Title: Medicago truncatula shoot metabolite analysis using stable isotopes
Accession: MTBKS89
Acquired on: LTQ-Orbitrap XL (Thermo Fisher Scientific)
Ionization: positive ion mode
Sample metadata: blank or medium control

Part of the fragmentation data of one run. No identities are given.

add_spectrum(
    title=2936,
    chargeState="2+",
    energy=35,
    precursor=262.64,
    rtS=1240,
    data=[(216.06, 19), (217.14, 22), (219.54, 23), (220.35, 35), (221.15, 45), (222.08, 30), (227.08, 19), (233.21, 29), (234.28, 52), (235.17, 27), (238.99, 29), (244.08, 50), (245.21, 69), (246.25, 44), (247.28, 100), (248.25, 53), (262.39, 67), (393.43, 40)]
)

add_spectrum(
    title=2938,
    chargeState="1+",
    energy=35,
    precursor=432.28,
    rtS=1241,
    data=[(413.88, 3), (415.28, 100), (416.24, 16)]
)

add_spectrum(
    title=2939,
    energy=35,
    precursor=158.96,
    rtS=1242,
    data=[(76.93, 9), (81.03, 5), (91.01, 15), (97.00, 100), (100.94, 3), (107.05, 6), (107.99, 2), (112.89, 7), (114.14, 3), (114.95, 19), (116.91, 11), (117.91, 14), (128.91, 11), (130.99, 5), (138.16, 6), (141.06, 3), (147.19, 5)]
)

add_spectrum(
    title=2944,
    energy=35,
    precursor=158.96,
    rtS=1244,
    data=[(76.98, 4), (91.00, 8), (96.92, 37), (97.96, 3), (106.94, 57), (114.13, 3), (114.98, 7), (116.28, 6), (116.92, 100), (117.89, 6), (129.01, 4), (137.48, 8), (138.29, 5), (141.13, 5), (146.39, 6), (147.67, 3)]
)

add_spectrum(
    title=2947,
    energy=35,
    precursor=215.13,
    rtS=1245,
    data=[(74.04, 15), (93.04, 6), (109.11, 4), (116.05, 8), (121.14, 4), (133.05, 3), (155.02, 4), (159.02, 7), (167.06, 3), (169.07, 14), (171.04, 39), (173.22, 14), (174.03, 11), (187.09, 31), (197.16, 100), (198.23, 12), (206.41, 8), (215.18, 11)]
)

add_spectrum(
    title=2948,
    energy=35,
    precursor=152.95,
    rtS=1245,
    data=[(93.09, 20), (94.93, 31), (97.10, 16), (107.08, 20), (109.13, 41), (110.13, 7), (111.01, 30), (111.95, 69), (124.25, 9), (125.18, 30), (126.04, 17), (129.99, 8), (132.25, 12), (133.07, 5), (135.06, 100), (141.10, 12), (143.51, 8), (152.80, 7)]
)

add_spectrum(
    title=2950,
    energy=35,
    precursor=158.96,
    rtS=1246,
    data=[(77.03, 3), (91.01, 7), (96.90, 34), (106.93, 49), (112.80, 2), (114.96, 7), (116.90, 100), (118.01, 4), (128.94, 3), (137.59, 9), (138.64, 3), (141.07, 4), (146.42, 7)]
)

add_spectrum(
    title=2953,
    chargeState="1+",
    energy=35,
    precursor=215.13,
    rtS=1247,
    data=[(73.99, 16), (84.97, 4), (93.09, 5), (121.14, 5), (140.96, 10), (145.26, 4), (155.25, 5), (159.07, 9), (169.06, 18), (171.04, 43), (172.17, 4), (173.24, 13), (173.98, 10), (187.02, 54), (197.10, 100), (198.13, 6), (203.69, 6), (215.02, 10)]
)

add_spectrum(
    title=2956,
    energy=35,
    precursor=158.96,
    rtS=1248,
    data=[(76.90, 3), (90.93, 8), (96.96, 34), (106.93, 50), (114.00, 2), (114.92, 7), (115.99, 4), (116.93, 100), (117.95, 6), (129.07, 3), (137.41, 6), (138.31, 4), (141.14, 5), (146.41, 7), (147.39, 3)]
)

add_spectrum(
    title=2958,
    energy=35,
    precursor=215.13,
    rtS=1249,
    data=[(74.02, 27), (84.81, 5), (116.04, 9), (140.93, 8), (153.11, 5), (155.06, 11), (159.11, 13), (169.16, 17), (170.84, 61), (173.16, 20), (174.19, 9), (179.12, 4), (185.32, 5), (186.98, 58), (197.16, 100), (198.12, 14), (206.14, 6), (215.19, 9)]
)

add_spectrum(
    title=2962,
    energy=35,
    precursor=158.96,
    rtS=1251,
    data=[(77.02, 3), (90.90, 8), (96.88, 32), (106.95, 51), (114.00, 2), (114.92, 6), (116.04, 3), (116.97, 100), (117.98, 5), (128.82, 4), (137.60, 9), (138.75, 3), (141.03, 5), (146.41, 6)]
)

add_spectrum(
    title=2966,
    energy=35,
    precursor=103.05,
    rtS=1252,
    data=[(59.96, 61), (81.81, 100), (90.73, 63)]
)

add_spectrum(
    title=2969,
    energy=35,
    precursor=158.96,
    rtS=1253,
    data=[(77.01, 6), (81.13, 3), (90.95, 14), (96.94, 100), (106.97, 6), (108.02, 3), (112.99, 4), (115.05, 20), (116.94, 8), (117.95, 13), (128.97, 10), (130.97, 3), (138.17, 7), (140.91, 3), (146.86, 6)]
)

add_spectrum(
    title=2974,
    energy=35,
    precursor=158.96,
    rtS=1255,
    data=[(76.90, 3), (90.92, 6), (96.94, 43), (97.92, 2), (106.95, 52), (113.98, 3), (114.98, 8), (116.05, 4), (116.94, 100), (118.01, 6), (128.95, 4), (137.62, 9), (138.64, 3), (141.08, 5), (146.49, 9), (155.25, 2)]
)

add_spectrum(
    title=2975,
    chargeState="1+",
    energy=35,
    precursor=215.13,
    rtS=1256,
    data=[(74.04, 16), (93.14, 6), (121.13, 6), (133.12, 6), (155.09, 7), (159.13, 10), (169.06, 14), (170.89, 35), (173.16, 16), (174.10, 16), (179.21, 5), (187.07, 43), (194.37, 5), (197.12, 100), (198.24, 12), (203.31, 9), (206.01, 9), (214.97, 7)]
)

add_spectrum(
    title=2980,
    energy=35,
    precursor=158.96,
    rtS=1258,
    data=[(76.99, 4), (90.97, 6), (97.00, 34), (107.06, 49), (113.01, 2), (114.16, 3), (114.98, 6), (116.91, 100), (117.97, 6), (128.96, 3), (137.66, 10), (138.74, 3), (141.03, 5), (146.40, 7), (147.48, 4)]
)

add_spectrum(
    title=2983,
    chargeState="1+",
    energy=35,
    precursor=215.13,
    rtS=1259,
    data=[(74.14, 12), (78.98, 6), (115.93, 9), (119.23, 5), (121.12, 5), (133.13, 5), (158.89, 8), (169.10, 10), (170.94, 42), (173.27, 18), (179.19, 6), (186.86, 43), (194.48, 10), (197.15, 100), (198.21, 7), (201.16, 6), (206.12, 8), (215.19, 9)]
)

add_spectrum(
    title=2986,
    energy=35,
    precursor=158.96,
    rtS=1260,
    data=[(77.01, 3), (90.99, 10), (96.93, 36), (97.98, 3), (106.94, 48), (113.07, 3), (114.17, 3), (114.96, 6), (116.24, 6), (117.01, 100), (117.95, 7), (128.93, 4), (137.40, 6), (138.64, 2), (141.07, 5), (146.45, 5), (147.48, 2)]
)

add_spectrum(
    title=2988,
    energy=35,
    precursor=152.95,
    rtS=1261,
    data=[(93.08, 20), (95.02, 46), (97.01, 16), (107.05, 16), (109.06, 41), (110.08, 8), (111.02, 36), (111.96, 86), (124.08, 5), (125.02, 33), (126.04, 18), (130.16, 11), (132.30, 18), (134.24, 9), (135.09, 100), (140.90, 12), (141.64, 7), (143.56, 9)]
)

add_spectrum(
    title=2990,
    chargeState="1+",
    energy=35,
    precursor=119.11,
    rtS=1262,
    data=[(60.09, 26), (68.99, 55), (73.14, 2), (77.22, 4), (86.82, 3), (91.00, 45), (98.40, 100), (99.13, 8), (100.89, 13), (102.17, 5), (104.12, 5), (105.71, 5), (107.32, 68), (109.94, 61), (116.35, 3), (118.92, 20)]
)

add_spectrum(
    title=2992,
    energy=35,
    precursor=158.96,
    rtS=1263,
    data=[(76.90, 3), (91.04, 7), (96.91, 32), (106.93, 51), (114.07, 3), (114.90, 6), (115.94, 3), (116.95, 100), (117.99, 6), (129.01, 5), (131.08, 2), (137.66, 9), (138.75, 4), (141.04, 5), (146.42, 6), (147.35, 2)]
)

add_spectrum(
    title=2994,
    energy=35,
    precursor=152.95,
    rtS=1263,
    data=[(81.06, 6), (93.08, 28), (95.07, 39), (96.97, 11), (107.12, 32), (109.08, 48), (111.16, 59), (112.00, 87), (124.14, 6), (125.10, 32), (126.02, 22), (129.88, 8), (132.32, 12), (134.21, 17), (135.08, 100), (140.86, 8), (143.61, 10), (152.61, 9)]
)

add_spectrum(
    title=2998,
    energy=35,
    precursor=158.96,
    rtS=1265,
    data=[(77.01, 2), (91.02, 6), (96.91, 37), (106.91, 50), (113.00, 2), (113.95, 3), (114.94, 7), (116.90, 100), (117.95, 5), (129.03, 3), (137.59, 8), (138.65, 3), (141.02, 4), (146.40, 8), (147.48, 2)]
)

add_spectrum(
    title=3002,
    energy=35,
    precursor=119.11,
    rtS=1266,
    data=[(58.49, 4), (60.06, 18), (69.04, 100), (72.03, 4), (78.50, 3), (87.03, 6), (88.04, 5), (91.01, 28), (98.38, 100), (99.10, 4), (100.96, 5), (105.79, 6), (107.36, 63), (108.06, 11), (109.97, 54), (113.36, 8), (116.74, 3), (118.86, 39)]
)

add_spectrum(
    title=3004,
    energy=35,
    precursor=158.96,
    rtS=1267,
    data=[(91.02, 7), (96.88, 44), (106.97, 51), (114.10, 3), (115.00, 7), (115.96, 3), (116.93, 100), (117.96, 5), (129.03, 4), (137.59, 11), (138.68, 3), (141.14, 4), (146.34, 7), (147.25, 4), (155.42, 3)]
)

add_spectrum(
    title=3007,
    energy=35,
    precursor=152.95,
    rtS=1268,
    data=[(81.06, 7), (93.05, 15), (94.98, 41), (97.03, 11), (107.12, 16), (109.07, 43), (109.96, 6), (111.03, 37), (112.03, 100), (124.10, 7), (125.00, 28), (126.01, 17), (129.83, 7), (132.19, 10), (134.95, 77), (136.13, 8), (141.06, 17), (143.79, 16)]
)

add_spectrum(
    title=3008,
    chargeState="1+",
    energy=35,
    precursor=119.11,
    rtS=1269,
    data=[(60.06, 20), (69.01, 55), (73.11, 10), (75.00, 4), (82.78, 4), (86.84, 3), (88.14, 6), (91.01, 47), (96.81, 6), (98.36, 96), (101.14, 5), (102.18, 3), (105.70, 5), (107.21, 85), (107.98, 7), (110.07, 100), (115.95, 18), (119.00, 34)]
)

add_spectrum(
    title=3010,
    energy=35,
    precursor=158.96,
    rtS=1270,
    data=[(90.98, 7), (96.93, 36), (106.98, 53), (113.03, 2), (114.09, 3), (114.90, 7), (116.13, 4), (116.95, 100), (117.97, 6), (129.05, 3), (137.43, 5), (138.28, 5), (140.10, 2), (141.08, 3), (146.38, 8), (147.23, 3)]
)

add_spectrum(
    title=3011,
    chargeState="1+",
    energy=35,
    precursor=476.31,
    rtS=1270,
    data=[(459.27, 100)]
)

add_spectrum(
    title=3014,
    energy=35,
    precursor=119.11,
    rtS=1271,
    data=[(60.01, 9), (69.04, 43), (73.14, 4), (76.90, 2), (78.96, 3), (91.01, 32), (96.76, 4), (98.42, 100), (101.32, 4), (106.57, 5), (107.41, 42), (108.02, 13), (108.91, 5), (110.00, 67), (114.19, 3), (116.21, 14), (118.91, 28)]
)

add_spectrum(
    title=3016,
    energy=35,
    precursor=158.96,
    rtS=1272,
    data=[(90.94, 7), (96.91, 38), (97.92, 2), (106.90, 55), (114.15, 3), (114.96, 6), (116.27, 7), (116.92, 100), (117.96, 6), (128.94, 4), (137.39, 7), (138.33, 4), (141.12, 4), (146.43, 9), (155.35, 3)]
)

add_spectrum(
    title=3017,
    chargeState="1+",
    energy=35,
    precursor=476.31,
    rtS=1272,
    data=[(459.22, 100)]
)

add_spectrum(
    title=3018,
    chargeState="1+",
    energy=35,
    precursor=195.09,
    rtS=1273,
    data=[(111.16, 3), (134.22, 3), (136.39, 3), (138.12, 41), (139.05, 100), (151.72, 12), (154.40, 12), (155.08, 77), (168.12, 4), (170.07, 4), (172.86, 4), (175.14, 4), (178.09, 11), (179.16, 7), (181.26, 5), (184.31, 4)]
)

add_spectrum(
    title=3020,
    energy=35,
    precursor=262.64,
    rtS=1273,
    data=[(203.27, 12), (206.26, 11), (207.21, 12), (216.34, 17), (217.18, 29), (220.31, 38), (221.09, 50), (221.82, 25), (233.48, 23), (234.28, 21), (235.28, 28), (238.80, 34), (244.25, 42), (245.09, 65), (246.12, 30), (247.16, 100), (248.26, 52), (262.32, 62)]
)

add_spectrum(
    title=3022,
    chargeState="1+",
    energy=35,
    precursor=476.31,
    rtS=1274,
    data=[(317.25, 3), (459.24, 100), (460.26, 18)]
)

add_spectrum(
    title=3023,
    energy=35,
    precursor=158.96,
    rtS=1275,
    data=[(72.08, 2), (76.92, 3), (90.97, 19), (97.02, 100), (107.02, 6), (108.02, 2), (112.90, 5), (115.02, 20), (116.99, 11), (118.03, 14), (128.97, 9), (131.14, 5), (138.13, 8), (140.96, 4), (146.83, 4)]
)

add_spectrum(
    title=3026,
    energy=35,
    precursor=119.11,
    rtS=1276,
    data=[(59.29, 4), (60.07, 19), (69.04, 74), (84.03, 3), (87.11, 8), (88.04, 6), (91.04, 46), (95.70, 4), (97.80, 35), (98.54, 100), (100.81, 12), (104.19, 7), (107.34, 82), (108.04, 6), (109.95, 74), (112.88, 4), (116.33, 27), (118.95, 49)]
)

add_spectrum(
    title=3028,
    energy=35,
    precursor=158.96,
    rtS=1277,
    data=[(90.98, 7), (96.90, 33), (107.08, 54), (114.08, 3), (114.95, 6), (115.94, 2), (116.93, 100), (117.96, 5), (128.96, 3), (131.02, 2), (137.64, 9), (138.75, 5), (141.07, 4), (146.32, 5), (147.19, 4)]
)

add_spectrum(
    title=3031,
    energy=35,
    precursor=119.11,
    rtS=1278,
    data=[(60.03, 12), (67.82, 2), (69.08, 54), (76.97, 2), (86.95, 4), (88.14, 7), (91.02, 38), (96.73, 6), (98.45, 100), (99.13, 8), (99.93, 6), (101.11, 7), (105.21, 3), (107.18, 67), (108.12, 6), (109.98, 44), (116.01, 9), (118.92, 28)]
)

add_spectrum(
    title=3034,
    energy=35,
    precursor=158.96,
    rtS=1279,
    data=[(90.97, 8), (96.94, 29), (107.03, 51), (114.04, 3), (115.01, 5), (115.95, 3), (116.92, 100), (118.00, 6), (128.86, 4), (137.42, 5), (138.36, 4), (141.05, 3), (146.63, 5), (155.44, 2)]
)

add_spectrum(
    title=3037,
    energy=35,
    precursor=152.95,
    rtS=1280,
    data=[(83.12, 12), (93.04, 17), (95.08, 38), (97.12, 17), (107.15, 21), (109.03, 41), (109.99, 6), (111.06, 58), (112.05, 83), (123.99, 7), (125.09, 41), (126.04, 17), (127.03, 8), (129.87, 7), (132.48, 20), (133.88, 10), (135.15, 100), (141.22, 20)]
)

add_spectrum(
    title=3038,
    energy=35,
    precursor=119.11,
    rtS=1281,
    data=[(59.95, 22), (69.04, 88), (72.14, 3), (73.08, 5), (77.19, 4), (88.03, 3), (91.01, 40), (98.35, 100), (100.88, 13), (103.56, 4), (104.89, 4), (105.90, 3), (107.25, 44), (108.01, 13), (110.02, 74), (112.89, 3), (116.38, 4), (118.92, 19)]
)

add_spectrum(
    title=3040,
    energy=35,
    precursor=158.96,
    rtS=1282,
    data=[(90.96, 6), (96.89, 33), (106.95, 49), (112.94, 2), (114.12, 2), (114.99, 5), (116.28, 6), (116.93, 100), (117.99, 5), (128.99, 3), (137.41, 6), (138.41, 4), (141.09, 4), (146.53, 6), (147.41, 5), (154.97, 2)]
)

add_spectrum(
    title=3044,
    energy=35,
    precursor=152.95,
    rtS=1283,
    data=[(81.07, 8), (93.11, 18), (95.00, 45), (97.09, 9), (106.90, 24), (109.03, 39), (110.90, 55), (111.93, 100), (124.36, 7), (125.08, 38), (126.05, 30), (130.05, 8), (132.19, 16), (133.91, 13), (135.09, 100), (135.96, 8), (141.51, 15), (143.79, 18)]
)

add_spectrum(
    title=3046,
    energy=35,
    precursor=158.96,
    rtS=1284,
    data=[(90.92, 6), (96.90, 42), (107.00, 48), (113.99, 3), (114.96, 9), (115.99, 3), (116.95, 100), (117.97, 6), (128.89, 3), (137.62, 12), (138.68, 3), (140.92, 3), (146.46, 9), (148.88, 2), (155.23, 2)]
)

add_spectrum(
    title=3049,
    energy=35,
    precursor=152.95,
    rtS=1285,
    data=[(83.03, 7), (93.00, 17), (95.11, 40), (97.11, 10), (107.13, 20), (109.02, 52), (110.09, 11), (111.13, 51), (111.98, 95), (123.94, 10), (125.12, 29), (126.01, 18), (127.10, 11), (132.19, 25), (135.14, 100), (136.11, 7), (141.14, 11), (143.50, 14)]
)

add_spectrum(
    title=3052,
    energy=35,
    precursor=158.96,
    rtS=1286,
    data=[(90.95, 5), (96.92, 38), (106.94, 50), (113.99, 3), (114.98, 7), (116.93, 100), (117.90, 5), (129.01, 3), (137.42, 6), (138.19, 5), (141.08, 3), (146.50, 12), (147.59, 2), (155.36, 3)]
)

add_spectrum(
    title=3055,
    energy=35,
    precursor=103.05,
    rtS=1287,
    data=[(59.93, 67), (81.84, 100), (82.56, 5), (90.33, 18), (90.93, 56), (99.87, 3)]
)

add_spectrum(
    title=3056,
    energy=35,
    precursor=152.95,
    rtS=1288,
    data=[(81.05, 7), (93.05, 16), (94.96, 33), (97.06, 12), (106.97, 12), (108.94, 40), (110.13, 10), (111.09, 58), (112.04, 83), (125.07, 30), (125.90, 26), (126.91, 7), (129.88, 12), (132.03, 16), (134.11, 17), (135.10, 100), (141.04, 22), (152.73, 8)]
)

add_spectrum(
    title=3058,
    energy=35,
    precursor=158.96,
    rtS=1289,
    data=[(90.93, 6), (97.00, 43), (97.96, 2), (106.95, 56), (114.01, 3), (114.96, 8), (116.05, 3), (116.98, 100), (117.95, 6), (128.96, 4), (137.62, 12), (138.65, 4), (141.10, 3), (146.44, 10), (147.55, 2), (155.31, 4)]
)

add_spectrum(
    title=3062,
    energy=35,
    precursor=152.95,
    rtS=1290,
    data=[(83.06, 8), (90.95, 7), (93.11, 21), (94.98, 33), (97.15, 11), (107.09, 21), (108.99, 57), (110.13, 8), (111.01, 66), (112.02, 94), (125.13, 40), (126.00, 16), (131.33, 7), (131.97, 9), (134.08, 9), (135.06, 100), (141.26, 19), (143.21, 8)]
)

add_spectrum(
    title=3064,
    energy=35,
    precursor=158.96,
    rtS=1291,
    data=[(91.01, 6), (96.91, 45), (97.96, 3), (106.98, 53), (114.00, 3), (114.95, 10), (116.20, 5), (116.93, 100), (117.96, 5), (128.98, 4), (137.44, 9), (138.25, 5), (139.99, 2), (141.07, 3), (146.51, 10), (147.61, 3), (155.36, 4)]
)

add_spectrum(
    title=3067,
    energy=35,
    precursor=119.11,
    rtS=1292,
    data=[(60.05, 15), (69.09, 70), (76.99, 4), (78.90, 4), (90.91, 33), (96.52, 6), (98.41, 100), (99.23, 9), (100.94, 6), (105.21, 9), (107.21, 84), (107.99, 6), (110.00, 58), (111.87, 3), (113.67, 5), (114.54, 5), (116.62, 6), (119.02, 45)]
)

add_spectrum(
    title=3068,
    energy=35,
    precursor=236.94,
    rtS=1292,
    data=[(86.11, 18), (87.08, 12), (179.23, 8), (180.38, 5), (191.21, 4), (193.18, 3), (194.05, 6), (195.30, 9), (196.07, 50), (201.18, 4), (208.23, 13), (209.25, 3), (213.87, 16), (218.42, 12), (219.03, 100), (221.13, 17), (222.27, 11), (236.86, 30)]
)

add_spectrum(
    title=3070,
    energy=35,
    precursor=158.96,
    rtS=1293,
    data=[(90.91, 8), (96.92, 34), (106.96, 52), (114.18, 3), (115.02, 8), (116.10, 3), (116.93, 100), (117.93, 5), (129.09, 3), (137.46, 8), (138.46, 4), (141.17, 2), (146.37, 8), (147.43, 4)]
)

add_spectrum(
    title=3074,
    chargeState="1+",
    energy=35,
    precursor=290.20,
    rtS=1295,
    data=[(205.21, 11), (227.10, 50), (234.29, 11), (245.25, 23), (246.09, 11), (247.48, 14), (248.31, 30), (249.17, 45), (260.26, 10), (261.38, 34), (262.20, 13), (267.09, 30), (272.28, 100), (273.26, 23), (274.30, 56), (275.36, 45), (276.28, 17), (290.29, 28)]
)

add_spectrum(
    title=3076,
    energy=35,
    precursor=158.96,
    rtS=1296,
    data=[(90.93, 7), (96.95, 33), (106.93, 52), (114.00, 3), (114.91, 6), (115.99, 4), (116.93, 100), (117.93, 5), (128.86, 4), (137.45, 7), (138.26, 6), (141.10, 4), (146.67, 7), (147.44, 2), (148.40, 2), (155.33, 2)]
)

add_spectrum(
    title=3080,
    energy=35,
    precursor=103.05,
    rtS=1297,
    data=[(59.94, 82), (81.83, 100), (82.50, 3), (90.71, 87), (91.51, 2)]
)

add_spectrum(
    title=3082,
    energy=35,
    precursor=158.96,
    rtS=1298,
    data=[(90.92, 6), (96.95, 33), (106.91, 48), (112.98, 2), (114.05, 4), (114.99, 5), (116.92, 100), (117.86, 5), (128.96, 3), (137.64, 8), (141.16, 4), (146.49, 7)]
)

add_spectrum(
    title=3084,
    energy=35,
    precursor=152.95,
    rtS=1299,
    data=[(80.96, 7), (93.13, 21), (95.06, 33), (97.07, 8), (107.14, 24), (109.10, 33), (111.08, 56), (112.09, 78), (125.06, 38), (125.99, 15), (129.90, 9), (132.16, 24), (134.09, 16), (135.09, 100), (136.03, 7), (141.03, 14), (143.75, 11), (149.90, 7)]
)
